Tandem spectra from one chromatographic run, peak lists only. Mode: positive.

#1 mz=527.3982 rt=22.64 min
x = [111.114, 117.086, 260.709, 295.696, 327.205, 354.279, 395.328, 414.293, 459.278, 503.293]
intensity = [38, 31, 25, 27, 61, 25, 25, 27, 32, 100]

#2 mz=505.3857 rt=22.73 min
x = [111.109, 113.049, 133.081, 270.140, 311.200, 362.216, 367.258, 429.112, 444.300, 459.299]
intensity = [33, 32, 100, 35, 34, 34, 52, 32, 31, 62]

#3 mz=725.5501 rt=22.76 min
x = [184.096, 279.718, 280.259, 308.294, 503.504, 542.491, 666.470, 667.463, 668.484, 725.551]
intensity = [2, 1, 3, 1, 1, 4, 13, 4, 1, 100]

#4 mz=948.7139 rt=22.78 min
x = [85.094, 97.052, 133.076, 315.002, 371.222, 451.181, 608.627, 906.567, 932.653, 938.473]
intensity = [100, 55, 100, 57, 92, 59, 69, 55, 63, 57]

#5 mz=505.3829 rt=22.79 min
x = [265.166, 341.352, 342.335, 351.237, 353.202, 362.131, 363.247, 367.279, 442.269, 503.316]
intensity = [38, 38, 36, 36, 32, 37, 37, 100, 40, 33]

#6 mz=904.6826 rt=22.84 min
x = [133.088, 305.998, 386.376, 512.283, 635.402, 741.525, 798.516, 815.429, 859.908, 889.663]
intensity = [38, 100, 64, 41, 62, 50, 38, 59, 39, 50]

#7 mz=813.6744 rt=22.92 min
x = [104.100, 124.994, 184.072, 185.076, 313.735, 341.341, 796.667, 799.603, 800.596, 813.670]
intensity = [8, 17, 25, 4, 3, 4, 5, 13, 3, 100]

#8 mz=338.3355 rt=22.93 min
x = [95.084, 107.077, 109.095, 121.094, 149.132, 303.294, 304.293, 321.313, 322.316, 338.339]
intensity = [25, 25, 18, 17, 13, 34, 23, 46, 29, 100]

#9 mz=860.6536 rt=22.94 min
x = [109.099, 542.473, 543.471, 578.528, 604.258, 625.432, 678.482, 725.548, 726.554, 844.742]
intensity = [71, 100, 70, 46, 43, 47, 46, 50, 45, 53]

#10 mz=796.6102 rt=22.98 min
x = [124.996, 184.068, 265.063, 739.438, 740.451, 755.089, 761.557, 782.550, 787.640, 796.608]
intensity = [12, 12, 9, 9, 8, 8, 17, 7, 12, 100]

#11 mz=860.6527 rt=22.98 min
x = [146.991, 267.985, 361.807, 375.195, 542.465, 570.231, 704.647, 726.536, 727.539, 815.110]
intensity = [25, 22, 27, 24, 21, 27, 25, 100, 24, 33]

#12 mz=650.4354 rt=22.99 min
x = [104.103, 124.989, 184.081, 312.298, 361.204, 524.437, 568.435, 647.452, 648.419, 650.435]
intensity = [5, 7, 4, 3, 4, 4, 3, 5, 16, 100]

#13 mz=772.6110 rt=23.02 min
x = [133.068, 184.062, 309.182, 341.344, 342.350, 632.577, 755.581, 756.569, 765.774, 772.603]
intensity = [4, 4, 5, 5, 4, 4, 19, 18, 4, 100]

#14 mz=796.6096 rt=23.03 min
x = [98.981, 104.104, 184.076, 383.011, 482.438, 739.461, 760.571, 761.591, 786.571, 796.614]
intensity = [15, 18, 13, 8, 8, 13, 8, 12, 7, 100]

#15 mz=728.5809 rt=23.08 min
x = [184.066, 341.333, 385.374, 666.477, 667.496, 711.566, 712.556, 725.550, 726.546, 728.574]
intensity = [7, 9, 6, 6, 6, 28, 15, 15, 25, 100]

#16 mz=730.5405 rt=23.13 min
x = [124.994, 184.066, 341.334, 386.364, 459.257, 711.574, 712.566, 713.582, 728.571, 730.531]
intensity = [7, 6, 4, 2, 5, 10, 7, 3, 34, 100]

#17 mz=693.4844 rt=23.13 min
x = [319.205, 395.246, 465.338, 470.325, 511.364, 528.350, 540.397, 586.387, 644.439, 690.495]
intensity = [100, 56, 70, 75, 54, 62, 69, 71, 68, 91]

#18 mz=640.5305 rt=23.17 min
x = [133.077, 297.308, 310.185, 341.335, 371.227, 385.360, 623.505, 624.506, 625.513, 640.527]
intensity = [8, 6, 5, 16, 23, 15, 100, 36, 9, 83]

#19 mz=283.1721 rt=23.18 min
x = [91.048, 93.651, 104.055]
intensity = [65, 71, 100]

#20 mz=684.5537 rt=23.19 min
x = [124.994, 133.075, 135.038, 341.348, 385.348, 415.263, 589.427, 667.542, 668.525, 684.552]
intensity = [8, 7, 7, 10, 12, 15, 7, 42, 30, 100]

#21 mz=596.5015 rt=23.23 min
x = [327.202, 341.333, 342.332, 405.381, 415.236, 579.478, 580.480, 583.423, 594.308, 596.499]
intensity = [66, 31, 8, 8, 7, 100, 38, 11, 11, 46]

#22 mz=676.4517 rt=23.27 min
x = [105.138, 121.115, 124.002, 124.997, 308.282, 336.015, 424.062, 661.415, 674.472, 676.448]
intensity = [2, 3, 3, 8, 2, 2, 2, 6, 4, 100]

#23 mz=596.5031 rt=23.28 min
x = [133.075, 263.229, 327.189, 341.343, 385.367, 411.211, 536.448, 579.476, 580.476, 596.506]
intensity = [13, 14, 39, 18, 10, 12, 12, 100, 33, 23]

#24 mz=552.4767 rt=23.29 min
x = [124.995, 283.170, 298.346, 341.335, 413.265, 414.259, 535.451, 536.456, 550.355, 550.622]
intensity = [19, 27, 14, 16, 79, 24, 47, 16, 16, 100]

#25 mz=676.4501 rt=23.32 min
x = [102.085, 124.992, 353.329, 395.211, 489.226, 521.176, 661.426, 662.430, 674.471, 676.452]
intensity = [3, 5, 2, 2, 3, 2, 5, 2, 5, 100]

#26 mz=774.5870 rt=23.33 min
x = [385.143, 385.265, 386.262, 390.280, 391.259, 508.271, 633.500, 634.535, 756.564, 774.595]
intensity = [7, 48, 9, 24, 16, 12, 14, 11, 9, 100]

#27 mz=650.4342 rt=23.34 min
x = [124.992, 131.087, 310.269, 362.180, 432.274, 451.400, 631.852, 648.405, 648.612, 650.434]
intensity = [20, 5, 5, 5, 5, 6, 5, 6, 5, 100]

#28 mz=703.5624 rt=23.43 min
x = [104.103, 124.994, 184.070, 185.070, 264.262, 492.286, 503.294, 685.577, 687.457, 703.559]
intensity = [5, 17, 11, 2, 4, 1, 1, 2, 1, 100]

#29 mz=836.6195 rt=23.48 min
x = [125.000, 303.963, 368.306, 599.503, 653.614, 744.552, 752.651, 777.579, 820.414, 836.616]
intensity = [14, 11, 11, 12, 15, 12, 14, 15, 11, 100]

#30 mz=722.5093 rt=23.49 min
x = [377.236, 395.266, 435.295, 436.284, 470.328, 528.365, 585.383, 644.427, 645.445, 722.510]
intensity = [42, 47, 48, 48, 57, 53, 43, 58, 81, 100]

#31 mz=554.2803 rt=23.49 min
x = [283.175, 299.346, 371.224, 412.245, 413.260, 414.265, 415.274, 417.279, 551.620, 552.633]
intensity = [13, 10, 11, 9, 100, 26, 9, 11, 34, 8]

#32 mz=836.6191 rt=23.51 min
x = [184.071, 341.301, 367.263, 429.371, 546.247, 674.480, 699.420, 762.532, 780.868, 836.628]
intensity = [39, 14, 15, 16, 13, 15, 19, 17, 14, 100]

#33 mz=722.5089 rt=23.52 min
x = [291.212, 337.218, 395.264, 435.288, 470.345, 493.331, 551.384, 666.498, 700.467, 720.575]
intensity = [66, 55, 83, 55, 66, 76, 55, 76, 66, 100]

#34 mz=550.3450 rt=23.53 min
x = [103.033, 286.101, 298.356, 373.290, 413.272, 416.186, 495.804, 509.230, 535.450, 550.349]
intensity = [15, 23, 71, 13, 47, 15, 13, 16, 39, 100]

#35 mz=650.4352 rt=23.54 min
x = [101.055, 317.224, 470.370, 483.125, 507.501, 593.214, 633.418, 648.404, 648.614, 650.442]
intensity = [9, 6, 6, 14, 9, 7, 6, 14, 6, 100]

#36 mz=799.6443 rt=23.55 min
x = [184.073, 377.009, 484.148, 502.476, 569.360, 582.377, 647.356, 659.855, 785.523, 799.648]
intensity = [55, 25, 27, 22, 27, 27, 28, 25, 34, 100]

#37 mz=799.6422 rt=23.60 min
x = [86.090, 107.080, 109.093, 184.071, 291.207, 307.288, 382.074, 478.313, 679.415, 787.582]
intensity = [64, 58, 61, 100, 65, 65, 65, 51, 54, 51]

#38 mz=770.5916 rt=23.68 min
x = [105.095, 124.996, 184.068, 307.173, 385.264, 626.507, 631.579, 755.581, 768.540, 770.599]
intensity = [5, 10, 9, 4, 20, 7, 4, 9, 14, 100]

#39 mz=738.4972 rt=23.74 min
x = [278.214, 314.262, 365.294, 575.482, 676.435, 695.456, 696.446, 735.575, 736.593, 738.488]
intensity = [4, 6, 4, 5, 4, 14, 7, 9, 4, 100]

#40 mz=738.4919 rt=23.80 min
x = [120.964, 146.979, 330.120, 597.476, 599.492, 601.510, 695.455, 735.586, 736.527, 738.492]
intensity = [4, 4, 3, 7, 5, 4, 5, 5, 4, 100]

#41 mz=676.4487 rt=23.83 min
x = [93.059, 105.102, 125.002, 184.074, 308.294, 349.234, 391.340, 657.385, 674.441, 676.448]
intensity = [3, 3, 6, 5, 2, 2, 2, 2, 7, 100]

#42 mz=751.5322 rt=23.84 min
x = [115.071, 279.179, 429.813, 453.302, 493.317, 526.352, 528.358, 644.456, 748.570, 749.560]
intensity = [29, 28, 29, 26, 26, 28, 53, 43, 100, 41]

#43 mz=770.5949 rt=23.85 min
x = [104.095, 184.069, 330.273, 626.552, 630.596, 709.447, 755.589, 756.550, 768.540, 770.589]
intensity = [5, 5, 5, 10, 6, 6, 6, 20, 12, 100]

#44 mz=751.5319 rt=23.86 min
x = [117.081, 284.693, 291.207, 313.718, 377.243, 395.257, 470.325, 586.400, 748.577, 749.570]
intensity = [47, 100, 40, 42, 49, 49, 44, 47, 63, 95]

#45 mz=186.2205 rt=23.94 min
x = [130.069, 130.155, 131.157]
intensity = [7, 100, 23]

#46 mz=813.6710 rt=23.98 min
x = [105.107, 121.101, 125.004, 157.129, 184.069, 471.080, 575.515, 756.606, 796.662, 813.661]
intensity = [8, 6, 20, 10, 22, 7, 8, 7, 9, 100]

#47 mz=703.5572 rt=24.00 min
x = [98.986, 124.993, 184.066, 337.367, 583.479, 657.635, 685.499, 687.447, 689.459, 703.561]
intensity = [4, 4, 6, 4, 4, 4, 4, 5, 4, 100]

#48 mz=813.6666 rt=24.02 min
x = [104.097, 124.993, 184.071, 264.260, 279.184, 703.499, 756.557, 757.545, 796.659, 813.657]
intensity = [8, 28, 11, 8, 11, 9, 15, 15, 8, 100]

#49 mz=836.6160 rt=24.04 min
x = [98.973, 184.076, 470.253, 752.773, 777.519, 778.564, 780.531, 780.682, 781.542, 836.612]
intensity = [12, 19, 12, 11, 10, 10, 30, 13, 21, 100]

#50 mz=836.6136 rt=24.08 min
x = [98.974, 146.978, 184.085, 294.953, 391.367, 614.594, 659.611, 780.557, 781.532, 836.619]
intensity = [18, 20, 18, 16, 19, 16, 14, 40, 29, 100]

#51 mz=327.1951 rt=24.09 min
x = [59.895, 100.100, 211.070, 280.109, 283.161, 310.292]
intensity = [8, 34, 18, 12, 100, 23]

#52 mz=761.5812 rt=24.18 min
x = [104.104, 124.996, 184.068, 547.331, 575.494, 625.517, 743.514, 758.545, 759.622, 761.581]
intensity = [8, 5, 11, 3, 3, 7, 3, 14, 25, 100]

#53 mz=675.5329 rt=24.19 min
x = [98.979, 104.109, 124.999, 184.073, 284.705, 364.264, 389.262, 501.330, 672.432, 675.527]
intensity = [8, 7, 23, 12, 5, 4, 5, 4, 6, 100]

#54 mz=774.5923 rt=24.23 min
x = [124.999, 326.035, 355.060, 591.344, 635.547, 650.440, 753.903, 756.530, 757.548, 774.597]
intensity = [21, 8, 8, 13, 9, 10, 8, 15, 31, 100]

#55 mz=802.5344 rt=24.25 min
x = [111.106, 124.992, 284.002, 304.951, 591.349, 648.415, 661.627, 743.449, 744.472, 748.570]
intensity = [33, 30, 30, 26, 28, 45, 29, 100, 87, 38]

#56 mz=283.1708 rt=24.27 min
x = [110.997, 125.015, 133.083, 139.003, 197.184]
intensity = [32, 40, 100, 37, 17]

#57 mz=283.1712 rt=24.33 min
x = [112.011, 117.050, 119.066, 125.017, 253.861, 267.231]
intensity = [100, 83, 95, 38, 69, 57]

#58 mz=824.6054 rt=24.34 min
x = [102.094, 117.090, 271.204, 287.194, 300.288, 302.695, 378.288, 435.291, 562.031, 743.517]
intensity = [52, 100, 51, 58, 58, 54, 66, 50, 56, 62]

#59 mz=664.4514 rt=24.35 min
x = [86.097, 124.994, 184.064, 308.274, 313.232, 355.226, 379.826, 627.425, 662.481, 664.451]
intensity = [5, 16, 6, 4, 3, 4, 4, 4, 6, 100]

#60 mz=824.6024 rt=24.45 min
x = [184.108, 286.700, 357.176, 358.263, 395.262, 448.267, 529.367, 536.381, 809.558, 824.614]
intensity = [40, 46, 39, 46, 57, 45, 42, 50, 43, 100]

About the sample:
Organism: Homo sapiens
Mass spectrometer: micrOTOF-Q II
Study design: Hospitalized patients with moderate or severe COVID-19 were enrolled in a randomized trial of chloroquine plus placebo versus chloroquine plus colchicine. Blood samples were profiled by LC-MS metabolomics to describe the clinical profile and systemic inflammation.
Method: reverse phase C18, ESI positive, micrOTOF-Q II
Clinical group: COVID-19 (SARS-CoV-2), hospitalized
Material: blood
Extract: acetonitrile-methanol (1:1)
Data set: Randomized clinical trial for the treatment of moderate to severe cases of the disease caused by the new coronavirus-2019 with chloroquine and placebo versus chloroquine and colchicine
